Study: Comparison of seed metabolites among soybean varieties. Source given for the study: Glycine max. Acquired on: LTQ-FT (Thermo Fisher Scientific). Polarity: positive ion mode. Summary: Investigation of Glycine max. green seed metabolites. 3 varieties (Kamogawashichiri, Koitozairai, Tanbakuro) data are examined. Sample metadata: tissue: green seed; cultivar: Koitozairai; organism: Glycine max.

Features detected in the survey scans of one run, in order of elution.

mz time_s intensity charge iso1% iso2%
943.306 1831 2.4e3 - - -
266.232 1831 2.4e3 - - -
471.773 1831 2.2e3 2 56 -
943.278 1831 2.0e3 3 252 -
943.252 1831 1.9e3 - - -
551.854 1831 1.9e3 - - -
943.225 1831 1.5e3 - - -
314.494 1831 1.4e3 - - -
943.766 1831 1.3e3 - - -
944.708 1831 1.2e3 - - -
943.790 1831 1.1e3 - - -
471.765 1833 6.4e3 2 41 -
944.388 1833 3.2e3 - - -
471.722 1833 2.8e3 2 56 -
314.510 1833 2.3e3 - - -
314.500 1833 2.2e3 - - -
314.497 1833 1.9e3 - - -
471.717 1833 1.8e3 2 86 -
471.788 1833 1.8e3 - - -
471.781 1833 1.6e3 2 52 -
314.516 1833 1.2e3 - - -
536.336 1835 1.8e3 - - -
378.016 1842 2.3e3 - - -
1120.693 1842 1.1e3 - - -
469.354 1845 4.1e3 1 32 -
1131.560 1845 3.7e3 1 82 -
425.267 1845 2.1e3 - - -
1119.778 1845 1.4e3 - - -
610.309 1845 8.4e2 - - -
811.920 1848 2.0e3 - - -
1119.557 1848 1.1e3 - - -
1101.826 1848 1.0e3 - - -
1119.693 1850 2.2e3 - - -
1124.710 1850 1.5e3 - - -
559.353 1850 1.2e3 - - -
442.293 1850 1.2e3 - - -
610.247 1850 1.0e3 - - -
378.050 1850 9.3e2 - - -
1132.742 1853 3.0e3 - - -
1118.639 1853 1.6e3 - - -
609.229 1853 1.4e3 - - -
1139.700 1853 1.3e3 - - -
609.243 1853 1.2e3 - - -
609.255 1855 4.0e3 1 32 -
810.873 1855 2.4e3 - - -
376.019 1855 2.3e3 - - -
405.197 1855 1.3e3 - - -
376.053 1855 9.8e2 - - -
1045.489 1858 1.5e3 - - -
625.290 1858 1.0e3 - - -
609.295 1861 3.7e3 1 21 -
810.461 1861 1.8e3 1 52 -
1045.603 1861 1.5e3 - - -
626.280 1861 1.5e3 - - -
304.641 1861 1.5e3 - - -
745.502 1861 1.2e3 - - -
607.265 1861 1.1e3 - - -
1119.863 1861 1.1e3 - - -
235.186 1861 9.6e2 - - -
378.039 1863 3.7e3 - - -
1104.707 1863 1.2e3 - - -
236.184 1866 2.4e3 - - -
551.352 1866 2.0e3 - - -
1043.471 1866 1.9e3 1 89 -
709.481 1866 1.5e3 - - -
810.394 1866 1.3e3 2 120 -
188.017 1866 1.0e3 - - -
608.775 1866 9.7e2 - - -
540.949 1869 2.6e3 - - -
1123.622 1869 8.8e2 - - -
687.497 1869 8.2e2 - - -
1015.478 1872 6.0e3 1 55 -
1032.574 1872 4.7e3 - - -
378.016 1872 2.6e3 - - -
1494.538 1872 1.5e3 - - -
610.233 1872 8.4e2 - - -
1046.552 1874 1.5e3 - - -
224.186 1874 1.4e3 - - -
1029.489 1874 1.2e3 - - -
1119.634 1877 1.0e3 - - -
625.303 1877 9.5e2 - - -
1140.657 1880 4.4e3 - - -
745.502 1880 1.5e3 - - -
391.289 1880 1.1e3 - - -
377.044 1880 1.0e3 - - -
1118.813 1882 2.3e3 - - -
1133.744 1882 2.3e3 - - -
1119.694 1882 2.1e3 - - -
1086.560 1882 2.0e3 - - -
810.395 1882 1.6e3 - - -
541.282 1882 1.6e3 - - -
1139.613 1882 1.5e3 - - -
811.374 1882 1.3e3 - - -
714.483 1885 1.6e3 - - -
928.499 1887 3.1e3 - - -
715.510 1887 1.9e3 - - -
249.206 1890 1.9e3 - - -
1102.536 1890 1.3e3 - - -
930.542 1892 4.8e3 - - -
635.417 1892 3.8e3 - - -
456.745 1892 3.1e3 - - -
767.456 1892 2.3e3 - - -
1119.824 1892 1.3e3 - - -
913.606 1894 2.6e3 - - -
913.638 1894 1.5e3 - - -
644.111 1897 6.6e3 1 50 -
1181.592 1897 4.0e3 - - -
269.065 1897 2.5e3 - - -
534.320 1897 2.0e3 - - -
269.063 1897 1.3e3 - - -
1121.730 1897 1.1e3 - - -
1103.618 1897 9.4e2 - - -
134.540 1899 3.9e3 - - -
268.575 1899 3.8e3 - - -
268.573 1899 3.5e3 - - -
270.074 1899 3.4e3 - - -
1123.705 1899 3.0e3 1 91 -
646.125 1899 2.6e3 - - -
134.538 1899 2.5e3 - - -
893.352 1899 2.5e3 - - -
646.081 1899 2.3e3 - - -
877.409 1899 2.2e3 - - -
376.019 1899 1.7e3 - - -
268.566 1899 1.3e3 - - -
270.088 1901 6.1e3 - - -
269.093 1901 2.1e3 - - -
134.537 1901 1.9e3 - - -
646.138 1901 1.8e3 - - -
134.541 1901 1.7e3 - - -
269.060 1901 1.6e3 - - -
1119.643 1901 1.3e3 - - -
1029.528 1903 6.0e3 - - -
877.303 1903 2.6e3 1 47 -
644.130 1903 2.0e3 - - -
877.333 1905 1.9e3 - - -
1123.592 1905 1.2e3 - - -
1123.552 1905 1.2e3 - - -
1139.654 1907 6.8e3 - - -
378.016 1910 2.1e3 - - -
304.634 1910 1.3e3 - - -
1133.577 1912 2.9e3 - - -
1133.743 1912 1.4e3 - - -
685.482 1912 1.3e3 - - -
811.374 1912 1.0e3 - - -
1061.553 1915 4.8e3 1 60 -
376.019 1915 2.4e3 - - -
610.260 1915 1.4e3 - - -
188.017 1915 9.5e2 - - -
941.453 1917 3.5e3 1 70 -
1085.013 1917 1.1e3 - - -
1085.411 1919 5.6e3 1 52 35
361.853 1919 2.7e3 - - -
378.016 1919 2.6e3 - - -
542.788 1919 2.4e3 2 56 -
1085.299 1919 1.8e3 2 125 -
1085.187 1919 1.6e3 - - -
542.717 1919 1.4e3 - - -
470.749 1919 1.4e3 - - -
1085.154 1919 1.3e3 - - -
1101.644 1919 1.2e3 - - -
1085.836 1919 8.6e2 - - -
542.779 1921 6.1e3 2 51 -
542.730 1921 2.7e3 2 51 -
542.741 1921 2.4e3 2 73 -
1087.688 1921 2.4e3 - - -
378.029 1921 2.0e3 - - -
797.405 1921 1.7e3 - - -
1085.259 1921 1.6e3 2 132 -
1085.223 1921 1.4e3 2 124 -
1086.758 1921 1.3e3 - - -
522.361 1923 2.1e3 - - -
1085.339 1923 1.8e3 3 281 -
361.840 1923 1.7e3 - - -
542.803 1923 1.3e3 2 103 -
380.042 1923 1.3e3 - - -
1085.872 1923 1.2e3 - - -
1086.795 1923 1.1e3 - - -
522.355 1925 4.2e3 - - -
1086.724 1925 1.7e3 - - -
542.800 1925 1.5e3 - - -
541.281 1925 1.4e3 - - -
1086.342 1925 1.2e3 3 312 -
1119.819 1925 1.2e3 - - -
376.053 1925 1.1e3 - - -
811.331 1925 8.2e2 - - -
1055.545 1928 4.3e3 1 53 -
1155.561 1928 2.9e3 - - -
1118.774 1928 2.0e3 - - -
609.243 1928 1.3e3 - - -
304.638 1928 1.3e3 - - -
376.019 1930 2.5e3 1 32 -
1084.573 1930 2.1e3 - - -
1133.746 1930 2.0e3 - - -
1104.703 1930 1.7e3 - - -
626.279 1930 1.2e3 - - -
1086.322 1930 1.0e3 - - -
379.038 1933 3.1e3 - - -
811.920 1933 2.9e3 - - -
236.184 1933 2.1e3 - - -
609.268 1933 2.0e3 - - -
523.360 1933 1.8e3 - - -
520.268 1933 1.6e3 - - -
714.587 1933 1.5e3 - - -
551.853 1933 1.4e3 - - -
685.479 1933 1.3e3 - - -
810.389 1933 1.3e3 - - -
715.484 1933 8.1e2 - - -
1139.653 1935 5.4e3 1 62 -
714.507 1935 4.1e3 - - -
609.255 1935 3.8e3 - - -
610.284 1938 6.3e3 - - -
714.519 1938 2.6e3 1 38 -
1119.782 1938 1.6e3 - - -
869.491 1941 6.5e3 - - -
1118.687 1941 3.1e3 - - -
1132.740 1941 2.4e3 - - -
316.289 1941 2.3e3 - - -
714.482 1941 1.5e3 - - -
304.641 1941 1.4e3 - - -
1117.544 1943 3.3e3 - - -
1118.641 1943 2.8e3 - - -
378.041 1943 2.7e3 - - -
376.019 1943 2.3e3 - - -
1102.533 1943 1.4e3 - - -
714.530 1943 1.0e3 - - -
810.828 1943 9.8e2 - - -
316.284 1946 5.2e3 - - -
567.405 1946 2.3e3 - - -
900.499 1949 5.2e3 2 132 -
1040.619 1949 4.8e3 - - -
731.472 1949 3.0e3 1 75 -
1039.340 1949 2.2e3 3 153 -
907.562 1949 2.1e3 - - -
1048.064 1949 2.1e3 - - -
731.487 1949 1.5e3 - - -
1039.499 1952 6.8e3 2 109 -
966.520 1952 5.5e3 2 98 -
889.495 1952 4.7e3 - - -
379.038 1952 3.8e3 - - -
519.757 1952 3.8e3 2 72 -
520.008 1952 3.6e3 - - -
907.536 1952 2.9e3 - - -
1039.842 1952 2.3e3 3 107 -
378.016 1955 2.4e3 - - -
761.473 1955 1.9e3 - - -
762.475 1955 1.7e3 - - -
1058.582 1955 1.7e3 - - -
761.490 1955 1.7e3 - - -
908.485 1955 1.6e3 - - -
1119.682 1955 1.2e3 - - -
378.051 1955 1.1e3 - - -
379.043 1957 1.4e3 - - -
1055.021 1960 2.4e3 - - -
535.237 1962 3.0e3 - - -
535.228 1962 2.5e3 - - -
198.185 1962 1.5e3 - - -
1103.620 1962 9.7e2 - - -
534.801 1964 3.9e3 - - -
1071.613 1964 3.5e3 - - -
535.295 1964 2.1e3 - - -
923.415 1964 1.6e3 - - -
356.514 1964 1.1e3 - - -
1073.500 1964 1.1e3 - - -
461.755 1964 1.0e3 - - -
923.474 1966 5.5e3 1 61 -
1069.724 1966 4.5e3 - - -
1070.347 1966 3.4e3 3 152 -
535.765 1966 2.0e3 - - -
356.497 1966 1.4e3 - - -
356.528 1966 1.2e3 - - -
1070.317 1968 2.2e3 - - -
356.520 1968 2.1e3 - - -
461.750 1968 2.1e3 2 59 -
461.737 1968 1.7e3 - - -
534.711 1968 1.5e3 - - -
535.246 1968 1.2e3 - - -
534.820 1968 1.1e3 - - -
1070.889 1968 9.3e2 - - -
1069.346 1971 6.1e3 3 128 -
923.445 1971 4.3e3 1 49 -
534.793 1971 3.4e3 - - -
1069.242 1971 2.8e3 1 67 -
461.744 1971 1.7e3 2 70 -
924.388 1971 1.1e3 - - -
1070.382 1973 4.6e3 - - -
535.285 1973 4.4e3 - - -
534.735 1973 4.3e3 - - -
1073.573 1973 4.3e3 - - -
1070.728 1973 3.6e3 1 41 -
1069.280 1973 3.4e3 2 76 -
534.753 1973 3.3e3 - - -
1101.617 1973 3.0e3 - - -
534.812 1973 2.2e3 2 63 -
1215.613 1973 2.0e3 - - -
1071.696 1973 1.9e3 - - -
356.501 1973 1.8e3 - - -
767.456 1973 1.6e3 - - -
1102.542 1973 1.4e3 - - -
462.245 1973 1.4e3 - - -
539.617 1973 1.4e3 - - -
1069.317 1975 4.7e3 3 274 -
534.727 1975 3.8e3 - - -
228.196 1975 2.7e3 - - -
534.744 1975 2.5e3 - - -
1072.497 1975 2.1e3 - - -
1104.706 1975 1.8e3 - - -
356.492 1975 1.7e3 - - -
1121.731 1975 1.4e3 - - -
1070.177 1975 1.2e3 - - -
1070.865 1975 1.1e3 - - -
1072.457 1977 1.4e3 - - -
379.030 1977 1.2e3 - - -
1102.582 1977 1.2e3 - - -
1069.824 1977 1.1e3 - - -
1085.518 1979 1.9e3 - - -
1118.636 1979 1.3e3 - - -
1070.211 1979 1.0e3 - - -
1119.815 1981 1.5e3 - - -
810.460 1981 1.5e3 - - -
485.287 1983 2.6e3 - - -
1118.856 1983 1.3e3 - - -
610.260 1983 1.3e3 - - -
609.243 1983 1.2e3 - - -
380.026 1983 9.9e2 - - -
378.039 1986 3.4e3 - - -
540.613 1986 3.2e3 3 120 -
235.177 1986 2.5e3 - - -
1118.772 1986 2.2e3 1 74 -
811.919 1986 1.8e3 - - -
686.484 1986 1.5e3 - - -
1102.793 1986 1.1e3 - - -
376.054 1986 9.8e2 - - -
1055.589 1988 1.4e3 - - -
810.326 1988 1.3e3 2 78 -
235.187 1988 9.6e2 - - -
551.352 1991 1.7e3 2 71 -
715.486 1991 1.1e3 - - -
1139.654 1994 6.3e3 1 53 26
1132.743 1994 2.8e3 1 62 -
810.896 1994 1.8e3 - - -
714.573 1994 1.7e3 - - -
715.522 1994 1.7e3 - - -
1118.640 1994 1.6e3 - - -
702.507 1994 1.5e3 - - -
380.043 1994 1.2e3 - - -
1139.611 1994 1.2e3 - - -
714.507 1996 6.0e3 - - -
1123.678 1996 4.6e3 - - -
709.481 1996 2.5e3 - - -
391.284 1996 2.2e3 - - -
778.539 1996 1.4e3 - - -
738.508 1996 1.4e3 - - -
1118.689 1999 3.2e3 - - -
236.184 1999 2.5e3 - - -
714.587 1999 1.5e3 - - -
304.634 1999 1.5e3 - - -
304.640 1999 1.5e3 - - -
810.943 1999 1.4e3 - - -
1172.589 2002 2.6e3 - - -
1155.472 2002 2.5e3 - - -
731.473 2002 2.2e3 - - -
810.395 2002 1.5e3 - - -
1124.713 2002 1.0e3 - - -
811.419 2004 5.8e3 - - -
1056.575 2004 5.7e3 1 46 -
743.437 2004 4.5e3 - - -
1155.617 2004 3.5e3 1 52 -
1097.556 2004 2.4e3 2 153 -
1118.812 2004 1.8e3 - - -
811.394 2004 1.3e3 - - -
714.457 2004 1.2e3 - - -
1025.607 2004 1.1e3 - - -
1103.752 2004 8.4e2 - - -
609.255 2007 3.4e3 - - -
1119.778 2007 1.8e3 - - -
743.404 2007 1.1e3 - - -
1124.681 2010 3.3e3 - - -
469.354 2010 2.9e3 - - -
381.036 2010 2.6e3 - - -
378.016 2010 2.4e3 - - -
745.502 2010 2.3e3 - - -
685.481 2010 1.9e3 - - -
810.962 2010 1.6e3 - - -
810.851 2010 1.1e3 - - -
625.251 2010 1.0e3 - - -
1120.729 2012 3.6e3 - - -
377.041 2012 2.3e3 - - -
304.638 2012 9.5e2 - - -
1069.485 2015 4.6e3 1 65 -
1069.406 2015 4.1e3 - - -
380.038 2015 1.8e3 - - -
304.634 2015 1.6e3 - - -
1119.645 2015 1.1e3 - - -
761.410 2015 1.0e3 - - -
405.199 2015 9.4e2 - - -
609.318 2015 8.2e2 - - -
609.229 2018 1.1e3 - - -
266.232 2020 5.8e3 - - -
694.401 2020 4.5e3 - - -
659.364 2020 4.1e3 - - -
